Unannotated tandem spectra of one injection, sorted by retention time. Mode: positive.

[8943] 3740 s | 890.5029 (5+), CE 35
591.918 5
648.313 14
649.037 7
696.310 6
704.897 32
705.603 21
738.165 7
794.729 5
989.712 8
991.414 3
1012.873 7
1013.757 100
1046.010 5
1047.048 3
1051.360 21
1088.968 4
1364.781 3
1365.397 4

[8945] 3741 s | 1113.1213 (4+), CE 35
592.104 7
639.540 6
648.636 20
696.270 7
705.143 47
706.095 8
859.842 10
1013.863 35
1365.045 13
1366.014 15
1408.862 10
1409.808 6
1518.963 5
1519.765 100
1520.407 88
1521.051 73
1576.202 6
1577.229 5

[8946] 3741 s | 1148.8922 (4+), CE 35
770.635 13
826.909 27
827.527 7
876.673 61
905.004 8
925.955 39
926.609 21
961.693 75
1335.165 100
1335.778 68
1370.839 60
1419.423 10
1420.322 32
1420.965 27
1470.026 47
1525.778 6
1526.540 12
1527.190 6

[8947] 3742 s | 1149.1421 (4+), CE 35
770.638 17
827.085 36
869.729 9
876.537 33
877.144 19
905.295 10
926.231 62
952.839 8
961.693 100
1335.273 91
1336.025 92
1371.122 93
1420.804 75
1470.110 41
1526.351 13
1527.000 8
1583.294 12
1609.643 10

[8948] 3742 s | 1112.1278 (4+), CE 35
585.703 22
591.919 17
631.018 11
696.160 18
704.954 63
752.614 12
854.864 12
856.012 14
884.547 14
909.457 14
988.521 11
1187.859 15
1518.412 100

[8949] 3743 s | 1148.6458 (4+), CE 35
687.481 10
770.661 23
818.265 8
826.995 24
876.691 25
926.080 32
952.501 15
961.628 59
1334.653 52
1335.405 100
1357.950 10
1369.987 18
1370.791 42
1419.584 24
1420.263 42
1469.833 14
1609.226 16
1673.450 10

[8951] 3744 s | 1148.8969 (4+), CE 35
770.483 13
827.012 11
876.599 26
904.885 5
912.235 5
926.158 34
939.205 5
961.671 54
1335.240 100
1336.014 25
1357.729 4
1370.678 36
1371.522 12
1419.761 5
1420.588 32
1470.021 32
1526.706 8
1583.443 4

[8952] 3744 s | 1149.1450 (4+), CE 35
761.797 10
770.574 21
827.126 24
876.475 34
877.172 15
912.155 12
926.186 69
939.130 10
961.503 50
962.122 59
1335.271 100
1335.967 98
1370.706 31
1371.378 43
1420.599 70
1470.094 44
1526.982 21
1609.890 13

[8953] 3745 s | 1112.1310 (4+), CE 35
526.395 8
551.273 5
613.110 7
640.149 5
648.476 17
690.975 6
704.948 23
1012.721 19
1023.978 7
1049.137 5
1063.658 13
1182.648 8
1363.891 5
1409.996 6
1517.967 30
1518.640 100
1575.086 10
1631.413 6

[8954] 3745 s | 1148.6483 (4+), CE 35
761.350 8
818.347 7
876.516 28
926.082 40
939.178 9
952.434 7
961.589 71
1282.852 7
1334.288 41
1335.277 100
1357.591 7
1370.203 20
1370.959 41
1419.231 7
1420.397 75
1468.979 19
1470.046 21
1526.013 23

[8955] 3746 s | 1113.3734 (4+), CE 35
648.397 5
649.020 5
649.738 2
696.693 3
705.236 22
706.170 5
859.913 3
1014.102 15
1051.916 2
1365.168 5
1365.852 5
1366.559 3
1408.837 3
1409.863 4
1519.356 8
1520.510 100
1576.984 3

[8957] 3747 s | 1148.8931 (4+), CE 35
762.054 6
770.382 11
826.943 15
827.654 7
876.566 37
905.121 9
912.121 10
926.121 36
961.662 80
1334.564 18
1335.286 100
1335.927 25
1370.415 20
1371.047 36
1419.686 8
1420.618 34
1469.970 36
1526.482 16

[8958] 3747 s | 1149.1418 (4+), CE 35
687.536 8
770.354 15
820.195 10
827.101 23
876.715 43
905.271 10
926.220 45
961.692 91
1335.235 66
1335.883 100
1370.739 32
1371.456 38
1419.927 11
1420.752 63
1469.774 12
1470.566 18
1526.473 11
1610.061 7

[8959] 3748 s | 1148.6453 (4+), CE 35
713.879 11
770.559 11
820.096 9
827.033 8
876.466 25
926.019 35
961.523 40
962.126 7
1335.049 100
1335.908 6
1369.897 13
1370.807 31
1419.466 15
1420.370 23
1469.087 7
1469.822 24
1526.386 15
1609.215 8

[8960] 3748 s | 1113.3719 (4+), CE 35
592.164 5
639.745 3
648.671 14
649.586 3
696.292 4
705.236 29
706.128 8
859.821 6
1014.172 21
1365.641 12
1366.555 5
1408.837 5
1409.864 5
1487.573 3
1519.789 44
1520.706 100
1576.658 5
1577.614 3

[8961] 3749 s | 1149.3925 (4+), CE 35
770.551 11
826.930 10
827.796 11
876.759 33
912.237 9
926.224 29
961.525 27
962.196 40
1335.659 100
1336.559 33
1370.766 13
1371.525 34
1420.258 14
1421.002 32
1469.774 8
1470.405 17
1471.036 8
1526.742 15

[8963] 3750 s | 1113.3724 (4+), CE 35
592.046 5
648.436 8
649.121 11
705.181 33
706.091 9
859.941 5
1013.584 9
1014.322 15
1051.417 4
1365.212 7
1366.127 11
1408.797 5
1409.834 6
1519.572 25
1520.322 100
1521.100 37
1576.562 7
1577.600 4

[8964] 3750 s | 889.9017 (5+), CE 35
591.869 11
648.393 16
696.195 8
705.045 53
738.164 10
794.334 3
823.418 5
990.292 5
991.590 7
1007.896 4
1012.868 17
1013.569 100
1014.496 7
1046.393 6
1050.964 9
1051.567 5
1088.731 5
1364.902 8

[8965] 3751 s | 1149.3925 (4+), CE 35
770.647 13
820.205 4
826.965 10
827.604 8
876.518 15
877.324 9
905.108 5
926.209 27
961.779 47
962.678 7
1335.814 100
1371.355 42
1420.728 28
1421.635 8
1470.202 17
1471.063 7
1527.098 7
1609.680 5

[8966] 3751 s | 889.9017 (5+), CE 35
591.779 7
639.617 4
648.543 20
696.543 3
705.039 42
706.083 2
738.141 9
794.503 4
859.703 4
953.929 2
989.819 8
1007.770 4
1012.831 15
1013.625 100
1046.367 2
1051.188 15
1088.892 8
1365.048 4

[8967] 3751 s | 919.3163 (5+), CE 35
648.575 20
687.831 26
744.373 31
761.441 34
818.266 57
834.897 22
867.645 55
876.387 41
890.703 24
898.142 30
926.138 33
939.216 76
946.900 42
961.688 100
1018.017 25
1138.427 62
1335.618 45
1420.517 23

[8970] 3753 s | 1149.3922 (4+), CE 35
687.533 4
770.750 14
827.193 20
876.711 27
904.977 4
926.244 32
939.377 4
961.793 49
962.643 5
1334.855 9
1335.860 100
1371.169 33
1371.980 10
1420.839 38
1470.206 21
1471.137 7
1526.770 9
1609.804 7

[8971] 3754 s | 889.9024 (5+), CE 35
592.043 5
648.497 23
673.943 5
696.051 6
705.050 58
738.092 8
988.892 4
989.846 7
991.064 5
991.911 5
1012.948 20
1013.609 100
1014.743 5
1046.226 4
1050.880 8
1051.525 10
1088.808 7
1365.120 5

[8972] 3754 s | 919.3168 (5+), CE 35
743.973 54
761.331 43
770.587 52
827.227 44
867.480 63
890.741 56
925.944 66
938.695 33
939.567 36
947.268 65
961.527 100
962.956 41
980.466 36
995.888 46
1018.009 63
1045.591 35
1073.114 47
1335.515 45

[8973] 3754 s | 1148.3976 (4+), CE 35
599.385 12
827.201 15
849.087 11
876.686 20
887.517 10
890.656 10
910.973 13
926.243 13
961.672 54
991.385 10
1133.909 22
1137.683 10
1334.450 100
1335.344 16
1369.779 14
1419.507 40
1469.000 10
1525.554 24

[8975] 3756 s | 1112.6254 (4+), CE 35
535.389 2
591.933 3
648.371 15
649.012 3
691.026 3
696.109 4
704.947 27
705.641 5
859.734 4
910.055 2
1013.289 16
1364.963 15
1408.697 4
1409.345 2
1486.915 4
1518.849 26
1519.686 100
1575.997 7

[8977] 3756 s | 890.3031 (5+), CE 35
591.873 6
648.396 23
674.045 4
696.117 10
705.007 63
706.077 4
737.885 8
738.634 4
794.632 5
823.587 4
989.654 5
991.424 7
1007.807 5
1012.770 14
1013.567 100
1046.479 4
1051.121 14
1365.162 4

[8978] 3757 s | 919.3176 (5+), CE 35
705.000 27
761.531 45
770.728 51
817.846 27
867.423 46
877.102 28
890.823 100
938.437 24
939.307 96
952.611 39
961.805 89
980.657 40
995.782 62
1018.202 49
1045.464 44
1073.415 67
1138.147 33
1335.221 37

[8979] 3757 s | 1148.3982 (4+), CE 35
622.593 11
713.860 12
770.568 16
826.959 22
868.272 11
876.360 47
905.138 14
925.829 13
961.387 42
962.321 22
1314.237 15
1334.681 100
1369.722 34
1370.411 15
1419.744 27
1469.181 22
1525.972 14
1609.566 11

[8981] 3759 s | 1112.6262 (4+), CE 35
591.953 6
639.494 4
648.369 12
695.962 5
704.887 32
705.516 9
859.550 7
989.918 2
1013.226 15
1013.872 4
1051.421 3
1364.527 3
1365.164 12
1408.920 11
1486.596 4
1518.800 36
1519.660 100
1576.385 5

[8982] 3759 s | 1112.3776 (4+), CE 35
535.399 3
592.060 9
648.406 34
696.189 7
704.855 44
753.568 8
845.719 4
859.555 18
1013.245 8
1363.717 4
1364.691 15
1408.895 6
1470.973 3
1486.547 3
1518.586 59
1519.418 100
1520.133 3
1576.079 9

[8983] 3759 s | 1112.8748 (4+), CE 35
591.833 7
639.908 3
648.475 18
696.191 5
705.039 40
859.713 3
908.422 2
1013.447 25
1050.843 2
1051.453 5
1295.868 3
1364.684 9
1365.424 5
1408.844 9
1409.868 6
1519.314 61
1520.004 100
1576.101 8

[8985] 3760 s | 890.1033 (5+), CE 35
535.445 4
591.981 8
648.356 14
669.400 4
696.007 4
704.821 69
705.650 6
738.155 13
795.000 6
823.581 5
989.587 7
1008.346 4
1012.781 32
1013.426 100
1014.875 4
1050.980 19
1088.925 4
1414.979 4

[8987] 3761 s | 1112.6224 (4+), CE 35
534.432 2
535.311 3
591.730 4
639.414 3
648.476 18
705.116 36
738.163 4
859.579 4
1013.352 19
1051.198 5
1295.838 3
1364.812 11
1408.553 6
1409.264 11
1486.331 5
1519.325 100
1520.031 41
1576.225 9

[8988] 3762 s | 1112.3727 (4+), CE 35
526.418 4
592.045 3
639.681 7
648.568 9
682.189 4
696.033 7
704.995 29
859.424 5
860.834 4
908.362 5
1013.445 9
1050.189 5
1295.657 6
1364.905 11
1408.703 6
1518.492 31
1519.322 100
1576.218 6

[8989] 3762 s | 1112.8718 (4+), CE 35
591.873 5
639.750 4
648.572 15
696.132 4
705.033 29
859.614 4
1013.493 16
1051.248 3
1365.076 13
1408.766 9
1409.881 3
1486.815 3
1519.017 17
1519.734 100
1520.641 7
1550.709 2
1575.890 4
1576.658 3

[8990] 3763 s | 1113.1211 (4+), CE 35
591.951 3
640.042 4
648.565 15
696.233 7
704.923 22
705.546 17
859.901 7
1013.822 20
1365.361 18
1408.853 7
1409.826 5
1414.914 3
1486.675 3
1519.699 100
1520.639 58
1550.985 2
1576.597 5
1577.449 3

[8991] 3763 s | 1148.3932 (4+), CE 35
622.720 19
687.092 27
742.877 17
855.509 25
876.554 32
913.573 18
925.852 52
961.627 56
1012.819 16
1251.712 21
1333.672 17
1334.466 100
1369.726 63
1419.395 29
1420.018 54
1525.704 17
1552.622 16
1609.472 30

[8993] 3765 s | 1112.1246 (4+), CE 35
591.946 8
639.668 5
648.509 19
696.172 5
705.050 44
859.711 7
1013.395 27
1051.185 4
1364.600 5
1365.297 12
1408.815 10
1409.937 3
1486.505 2
1519.306 66
1520.020 100
1576.168 8

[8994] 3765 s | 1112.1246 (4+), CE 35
591.888 3
625.883 3
648.510 15
696.423 3
704.875 38
705.523 4
859.645 3
1013.151 19
1182.678 2
1363.812 4
1364.822 11
1408.913 9
1470.996 4
1486.377 3
1518.383 27
1519.307 100
1520.082 7
1576.077 7

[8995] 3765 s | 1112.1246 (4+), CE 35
592.068 3
640.090 2
648.384 6
649.038 4
696.213 4
704.924 16
705.599 10
859.844 3
1013.680 12
1014.445 3
1051.623 4
1364.905 3
1365.529 8
1408.849 5
1409.856 3
1519.143 7
1520.168 100
1576.547 5

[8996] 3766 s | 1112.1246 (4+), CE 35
439.295 6
535.900 6
582.920 9
648.554 7
696.086 7
704.886 41
705.510 11
826.478 6
859.976 16
1012.824 20
1145.206 9
1280.025 8
1363.930 17
1408.879 8
1429.736 5
1518.591 100
1519.529 10
1575.083 21

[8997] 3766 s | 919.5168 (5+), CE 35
687.495 65
761.309 37
818.102 78
827.182 67
867.634 74
876.782 64
890.958 62
898.322 36
939.083 67
939.853 40
961.555 42
962.356 61
980.463 78
995.824 49
1045.460 41
1073.414 34
1138.558 68
1335.768 100

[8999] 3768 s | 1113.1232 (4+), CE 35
583.198 3
639.656 3
648.552 13
696.172 5
704.906 18
705.593 16
859.807 6
1013.527 11
1014.219 9
1051.520 5
1365.049 10
1366.076 5
1408.844 6
1409.789 4
1519.323 28
1520.234 100
1576.546 3
1577.251 3

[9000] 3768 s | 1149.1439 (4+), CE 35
770.738 12
827.138 18
876.590 31
905.178 7
926.174 37
961.494 36
962.120 28
1334.644 13
1335.578 100
1336.561 8
1370.827 24
1371.439 21
1420.235 23
1420.989 21
1470.259 27
1526.277 8
1526.931 8
1610.064 7

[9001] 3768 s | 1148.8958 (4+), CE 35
770.491 11
820.188 5
827.086 28
876.488 30
877.207 7
912.117 11
925.991 39
926.639 9
952.769 5
961.629 70
1334.782 39
1335.476 100
1370.117 11
1370.958 40
1419.780 8
1420.484 46
1470.070 23
1526.190 15

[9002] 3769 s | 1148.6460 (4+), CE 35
705.382 11
770.443 11
827.286 12
876.592 32
904.872 17
912.073 8
926.014 21
961.524 83
962.146 10
1334.365 50
1335.405 100
1370.200 17
1370.862 22
1419.634 12
1420.362 33
1469.361 13
1526.016 21
1609.321 11

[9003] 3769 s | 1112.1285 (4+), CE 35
591.902 6
638.975 9
648.428 10
690.901 5
696.892 5
705.093 34
755.613 6
810.314 8
1012.862 27
1028.828 5
1045.502 6
1050.374 6
1183.826 6
1408.751 7
1518.386 100
1519.078 30
1575.481 5
1631.494 6

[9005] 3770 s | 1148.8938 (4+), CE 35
770.501 15
827.141 20
876.623 38
905.004 10
926.004 31
926.685 6
952.540 6
961.580 60
962.558 6
1334.805 41
1335.498 100
1370.689 43
1371.322 15
1419.697 10
1420.446 47
1469.760 20
1526.742 16
1609.383 6

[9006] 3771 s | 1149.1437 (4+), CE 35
761.557 5
770.631 12
826.890 10
827.638 9
876.693 41
912.206 5
926.194 35
961.540 42
962.182 24
1334.930 18
1335.827 100
1370.327 10
1371.165 39
1420.566 48
1470.097 26
1526.647 12
1609.837 7
1673.675 4

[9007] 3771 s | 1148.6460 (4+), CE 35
761.969 7
770.573 23
826.876 19
827.584 8
876.579 14
926.079 44
961.485 66
962.134 10
1334.474 33
1335.229 100
1370.260 39
1371.095 17
1419.498 13
1420.463 35
1469.196 12
1469.961 17
1525.738 15
1609.586 12

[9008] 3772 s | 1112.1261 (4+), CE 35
539.048 6
578.117 5
610.851 5
639.415 11
648.354 5
704.814 38
906.941 9
998.395 5
1012.475 15
1020.304 6
1065.499 5
1316.443 7
1364.111 26
1364.725 6
1409.048 7
1518.606 100
1519.368 28
1575.443 8

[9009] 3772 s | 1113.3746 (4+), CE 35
591.749 5
648.373 12
649.082 12
696.308 9
705.145 48
706.162 8
859.830 8
1013.679 22
1014.432 6
1365.234 13
1366.192 10
1408.797 9
1409.922 5
1519.219 12
1519.852 100
1520.583 99
1521.620 5
1577.079 9

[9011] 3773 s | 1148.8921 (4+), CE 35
687.561 10
770.657 17
827.059 16
876.518 30
925.966 30
926.693 10
961.520 58
962.153 16
1334.732 39
1335.350 100
1335.975 18
1369.989 14
1370.922 54
1419.607 14
1420.568 37
1469.180 10
1469.966 22
1526.379 11

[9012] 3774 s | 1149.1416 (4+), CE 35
770.451 16
827.084 33
867.739 7
876.733 46
904.928 9
926.179 62
927.191 6
961.759 95
1335.241 87
1335.862 100
1371.126 67
1420.280 27
1421.002 38
1469.763 23
1470.615 27
1526.666 22
1609.562 7
1673.554 7

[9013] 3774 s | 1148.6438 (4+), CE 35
649.344 10
827.135 47
869.305 10
876.472 45
911.981 18
926.131 71
961.473 81
962.173 12
1045.170 11
1334.528 100
1335.378 81
1369.989 33
1370.894 43
1419.600 72
1420.450 33
1469.203 16
1469.975 21
1525.796 11

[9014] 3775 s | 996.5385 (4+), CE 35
725.527 7
774.316 12
775.259 18
803.857 7
860.230 20
860.899 11
909.830 47
910.456 16
914.642 38
1008.712 10
1079.754 8
1082.188 100
1131.010 18
1131.709 43
1216.112 24
1217.006 56
1240.543 23
1371.333 11

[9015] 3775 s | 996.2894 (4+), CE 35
717.095 18
804.205 21
860.550 33
887.067 24
909.992 69
914.154 21
919.595 20
964.167 19
977.594 26
1079.209 23
1081.183 90
1081.803 32
1082.477 69
1130.876 100
1131.936 54
1216.642 33
1240.500 23
1265.813 21

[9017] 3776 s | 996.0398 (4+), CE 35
745.449 9
775.704 9
859.505 10
860.297 25
909.950 83
914.271 12
1081.957 100
1082.949 18
1131.083 28
1131.729 45
1132.642 18
1188.196 16
1207.457 11
1216.549 45
1222.529 8
1240.613 11
1266.260 10
1371.303 10

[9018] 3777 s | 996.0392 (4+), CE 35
775.308 19
803.937 9
860.585 48
909.947 41
910.698 25
914.839 46
975.104 12
1008.718 8
1081.862 25
1082.490 100
1131.834 76
1132.762 8
1187.978 15
1188.879 14
1216.979 61
1240.450 17
1371.228 14
1371.928 13

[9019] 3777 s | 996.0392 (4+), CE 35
857.702 15
859.547 39
860.400 46
909.062 33
909.904 20
910.663 22
914.727 24
974.559 15
978.045 23
1081.340 79
1082.337 39
1130.831 100
1131.619 16
1187.955 28
1188.727 15
1216.014 78
1240.447 15
1371.811 16

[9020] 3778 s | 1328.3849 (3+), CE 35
1010.299 7
1028.471 11
1128.947 8
1216.718 11
1222.579 11
1240.545 11
1370.667 22
1371.640 100
1420.553 37
1421.385 24
1477.162 74
1477.915 45
1527.146 7
1570.705 9
1618.173 20
1618.956 87
1619.655 68
1692.483 10

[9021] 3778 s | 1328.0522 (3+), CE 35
1010.603 7
1028.594 10
1082.226 7
1128.788 7
1204.422 6
1216.647 11
1222.594 7
1240.577 8
1370.223 13
1371.409 81
1420.218 12
1420.948 25
1476.318 11
1477.291 85
1618.093 21
1619.003 100
1620.214 9
1692.528 7

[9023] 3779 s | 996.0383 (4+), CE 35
775.283 35
851.422 13
860.324 17
860.926 13
909.230 32
909.991 41
914.542 36
920.063 10
1081.198 46
1082.301 100
1131.062 39
1131.745 61
1188.150 27
1216.503 74
1217.245 18
1240.640 14
1371.052 15
1371.859 12

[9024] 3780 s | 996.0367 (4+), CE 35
774.657 11
775.543 18
803.969 19
860.693 27
910.092 67
911.013 15
914.703 30
1008.675 11
1082.097 100
1082.908 56
1131.573 54
1132.313 27
1188.640 27
1216.869 88
1240.585 16
1241.601 14
1371.422 22
1372.470 15

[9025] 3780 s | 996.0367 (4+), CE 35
775.883 25
803.904 26
860.558 18
907.505 15
909.833 41
912.151 18
913.910 22
914.728 21
919.939 17
1081.101 52
1081.940 100
1131.414 27
1215.853 16
1216.590 22
1217.202 23
1240.794 29
1372.050 21
1696.298 21

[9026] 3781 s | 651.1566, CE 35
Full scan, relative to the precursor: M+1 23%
271.062 100
403.231 2
433.150 4
475.166 3
519.155 67
565.248 6

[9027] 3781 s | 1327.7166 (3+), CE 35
1010.295 7
1028.474 10
1216.667 11
1222.594 9
1240.591 13
1370.568 25
1371.634 100
1420.196 10
1420.864 29
1421.552 21
1476.787 22
1477.422 46
1478.049 46
1604.885 7
1618.234 20
1618.926 79
1619.704 64
1692.710 12

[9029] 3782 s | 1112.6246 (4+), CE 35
591.777 2
639.398 5
648.448 12
695.875 6
704.933 33
737.953 2
859.604 5
1013.423 12
1295.490 3
1364.638 13
1408.855 10
1486.548 3
1518.878 30
1519.557 100
1575.924 7

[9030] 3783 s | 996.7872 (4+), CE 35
775.338 14
804.093 11
860.280 8
860.918 20
910.138 45
914.802 32
975.200 6
1008.794 12
1081.478 10
1082.501 100
1131.241 13
1131.984 52
1141.593 12
1188.343 15
1216.908 41
1240.380 12
1371.250 9
1372.161 14

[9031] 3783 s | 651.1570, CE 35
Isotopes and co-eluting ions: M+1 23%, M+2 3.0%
271.141 100
433.060 4
475.186 4
519.145 64
565.199 5

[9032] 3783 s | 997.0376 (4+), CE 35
775.645 43
804.139 18
860.518 41
909.889 66
910.596 36
914.361 15
915.052 41
1008.714 17
1082.019 71
1082.753 100
1131.637 62
1132.454 50
1188.597 40
1216.706 42
1217.389 48
1240.541 22
1241.568 17
1372.095 19

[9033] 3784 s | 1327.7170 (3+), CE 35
1028.454 8
1216.733 6
1217.349 7
1222.527 11
1240.582 10
1370.611 19
1371.289 53
1371.990 40
1420.253 12
1420.857 21
1421.530 21
1476.705 23
1477.707 100
1618.286 25
1618.925 68
1619.626 64
1692.359 7
1750.526 6

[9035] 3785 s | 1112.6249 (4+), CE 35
592.007 7
639.562 4
648.462 10
695.970 4
696.846 3
704.946 34
859.570 4
1013.314 16
1050.929 6
1295.842 3
1364.806 9
1408.979 7
1414.586 2
1486.279 3
1519.010 34
1519.651 100
1575.982 5
1632.459 3

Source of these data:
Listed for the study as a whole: Petroselinum crispum, blank sample
MS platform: LTQ-FT (Thermo Fisher Scientific)
Sample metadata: cultivar: Paramount; tissue: shoot; organism: Petroselinum crispum; treatment: cultivation shelf grown, 34S labeled
Data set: LC-MS analysis of parsley
